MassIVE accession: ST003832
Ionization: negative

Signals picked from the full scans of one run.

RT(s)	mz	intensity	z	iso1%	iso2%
1104	70.313	9.6e4	-	-	-
1104	400.653	9.5e4	-	-	-
1104	138.999	8.9e4	-	-	-
1104	394.853	8.6e4	-	-	-
1104	288.888	7.8e4	-	-	-
1104	232.925	7.0e4	-	-	-
1104	100.959	6.3e4	-	-	-
1104	85.752	5.9e4	-	-	-
1104	268.808	5.0e4	-	-	-
1104	294.877	5.0e4	-	-	-
1104	241.218	4.4e4	-	-	-
1104	456.836	3.7e4	-	-	-
1105	434.857	3.8e4	-	-	-
1105	162.967	4.1e5	-	-	-
1105	180.927	2.7e5	-	-	-
1105	767.753	1.6e5	3	88	-
1105	266.930	1.2e5	-	-	-
1105	134.973	1.1e5	-	-	-
1105	116.963	9.8e4	-	-	-
1105	306.923	9.2e4	-	-	-
1105	571.823	5.6e4	-	-	-
1105	654.303	5.6e4	-	-	-
1105	485.855	5.4e4	-	-	-
1105	360.895	4.7e4	-	-	-
1105	412.887	4.1e4	-	-	-
1105	348.059	3.9e4	-	-	-
1107	401.086	7.7e4	-	-	-
1107	686.783	3.2e5	-	-	-
1107	878.216	2.7e5	-	-	-
1107	790.077	2.6e5	-	-	-
1107	548.830	2.3e5	-	-	-
1107	270.929	2.1e5	-	-	-
1107	150.963	2.0e5	-	-	-
1107	162.951	1.5e5	-	-	-
1107	163.994	1.4e5	-	-	-
1107	82.087	1.2e5	-	-	-
1107	369.387	1.1e5	-	-	-
1107	248.895	9.6e4	-	-	-
1107	284.959	9.5e4	-	-	-
1107	400.904	9.0e4	-	-	-
1107	383.890	8.0e4	-	-	-
1107	103.028	6.9e4	-	-	-
1107	251.948	4.0e4	-	-	-
1108	162.953	4.5e5	-	-	-
1108	614.805	4.3e5	-	-	-
1108	792.247	4.2e5	-	-	-
1108	560.819	3.5e5	-	-	-
1108	162.905	2.5e5	-	-	-
1108	122.972	2.3e5	-	-	-
1108	692.787	2.2e5	-	-	-
1108	188.871	2.0e5	-	-	-
1108	732.764	1.9e5	-	-	-
1108	103.413	1.4e5	-	-	-
1108	865.731	1.3e5	-	-	-
1108	402.373	1.1e5	-	-	-
1108	229.028	9.0e4	-	-	-
1108	100.959	8.5e4	-	-	-
1108	634.300	7.8e4	-	-	-
1108	114.936	7.3e4	-	-	-
1108	81.991	6.5e4	-	-	-
1109	653.799	2.8e5	-	-	-
1109	440.836	8.3e4	-	-	-
1110	269.959	4.8e5	-	-	-
1110	772.251	4.6e5	-	-	-
1110	508.836	4.6e5	-	-	-
1110	739.263	4.6e5	2	68	-
1110	256.927	4.5e5	-	-	-
1110	825.232	4.4e5	-	-	-
1110	188.931	3.4e5	-	-	-
1110	898.212	3.2e5	-	-	-
1110	163.015	2.9e5	-	-	-
1110	246.898	2.5e5	-	-	-
1110	726.781	2.3e5	-	-	-
1110	706.785	2.2e5	-	-	-
1110	468.856	2.2e5	-	-	-
1110	388.888	2.1e5	-	-	-
1110	661.452	2.0e5	-	-	-
1110	334.914	2.0e5	-	-	-
1110	73.978	2.0e5	-	-	-
1110	707.775	1.8e5	-	-	-
1110	189.008	1.8e5	-	-	-
1110	123.003	1.8e5	-	-	-
1110	527.331	1.6e5	-	-	-
1110	720.770	1.6e5	-	-	-
1110	294.918	1.5e5	-	-	-
1110	85.752	1.3e5	-	-	-
1110	697.110	1.3e5	-	-	-
1110	375.924	1.2e5	-	-	-
1110	449.862	1.2e5	-	-	-
1110	100.219	1.1e5	-	-	-
1110	417.904	9.8e4	-	-	-
1110	646.791	8.6e4	-	-	-
1110	687.284	7.9e4	-	-	-
1110	87.974	7.6e4	-	-	-
1110	228.951	7.1e4	-	-	-
1110	268.910	7.0e4	-	-	-
1110	233.155	6.6e4	-	-	-
1110	390.924	5.7e4	-	-	-
1110	441.104	5.3e4	-	-	-
1111	754.423	3.5e5	-	-	-
1111	845.232	3.2e5	2	66	-
1111	580.314	3.0e5	-	-	-
1111	334.918	2.9e5	-	-	-
1111	286.891	2.3e5	-	-	-
1111	454.352	2.2e5	2	48	-
1111	402.885	2.2e5	-	-	-
1111	156.955	1.9e5	-	-	-
1111	873.719	1.7e5	-	-	-
1111	648.121	1.6e5	-	-	-
1111	966.018	1.6e5	-	-	-
1111	82.087	1.3e5	-	-	-
1111	909.038	1.1e5	-	-	-
1111	375.871	1.1e5	-	-	-
1111	600.818	1.1e5	-	-	-
1111	944.364	9.8e4	-	-	-
1111	311.939	9.7e4	-	-	-
1111	83.726	9.3e4	-	-	-
1111	73.728	8.8e4	-	-	-
1111	283.265	8.2e4	-	-	-
1111	375.900	7.8e4	-	-	-
1111	162.973	7.4e4	-	-	-
1111	72.535	7.0e4	-	-	-
1111	574.822	6.2e4	-	-	-
1112	420.865	1.2e5	-	-	-
1113	895.375	4.3e5	-	-	-
1113	190.955	4.2e5	-	-	-
1113	91.640	3.9e5	-	-	-
1113	343.898	3.0e5	-	-	-
1113	588.837	3.0e5	-	-	-
1113	979.349	3.0e5	-	-	-
1113	165.974	2.8e5	-	-	-
1113	147.963	2.6e5	-	-	-
1113	803.075	2.5e5	-	-	-
1113	356.905	1.8e5	-	-	-
1113	898.712	1.7e5	-	-	-
1113	951.196	1.6e5	2	79	-
1113	100.002	1.6e5	-	-	-
1113	244.964	1.5e5	-	-	-
1113	257.922	1.4e5	-	-	-
1113	70.313	1.4e5	-	-	-
1113	803.408	1.4e5	-	-	-
1113	400.658	1.4e5	-	-	-
1113	91.638	1.3e5	-	-	-
1113	417.863	1.0e5	-	-	-
1113	87.974	8.9e4	-	-	-
1113	271.946	8.6e4	-	-	-
1113	485.855	7.8e4	-	-	-
1113	140.934	7.6e4	-	-	-
1113	643.801	6.3e4	-	-	-
1113	271.939	6.2e4	-	-	-
1113	478.858	5.3e4	-	-	-
1113	311.931	5.1e4	-	-	-
1113	350.871	5.1e4	-	-	-
1113	354.860	4.5e4	-	-	-
1114	683.779	1.7e5	3	112	-
1114	567.832	1.6e5	-	-	-
1114	620.816	1.5e5	-	-	-
1114	295.406	4.7e5	-	-	-
1114	228.920	4.4e5	-	-	-
1114	522.864	3.8e5	-	-	-
1114	294.887	3.6e5	-	-	-
1114	400.842	3.5e5	-	-	-
1114	294.891	3.5e5	-	-	-
1114	185.977	3.0e5	-	-	-
1114	408.884	2.9e5	-	-	-
1114	465.856	2.6e5	-	-	-
1114	99.007	2.5e5	-	-	-
1114	227.948	2.4e5	-	-	-
1114	719.100	2.1e5	3	81	-
1114	732.431	1.9e5	-	-	-
1114	866.726	1.8e5	-	-	-
1114	103.414	1.4e5	-	-	-
1114	489.854	1.4e5	-	-	-
1114	182.989	1.1e5	-	-	-
1114	266.930	1.1e5	-	-	-
1114	458.828	1.1e5	-	-	-
1114	116.963	1.0e5	-	-	-
1114	402.373	9.9e4	-	-	-
1114	347.865	9.4e4	-	-	-
1114	294.927	7.3e4	-	-	-
1114	347.716	5.9e4	-	-	-
1114	645.294	5.4e4	-	-	-
1115	399.885	4.4e5	1	39	-
1115	392.856	1.3e5	-	-	-
1115	590.817	1.3e5	-	-	-
1115	505.849	1.3e5	-	-	-
1115	601.807	8.5e4	-	-	-
1115	498.820	7.3e4	-	-	-
1115	694.805	7.0e4	-	-	-
1115	634.301	6.8e4	-	-	-
1115	394.038	4.1e4	-	-	-
1116	296.920	3.3e5	-	-	-
1116	362.892	2.8e5	-	-	-
1116	580.815	2.7e5	-	-	-
1116	237.933	2.5e5	-	-	-
1116	229.022	2.3e5	-	-	-
1116	378.887	2.2e5	-	-	-
1116	352.863	1.9e5	-	-	-
1116	297.915	1.4e5	-	-	-
1116	363.887	1.4e5	-	-	-
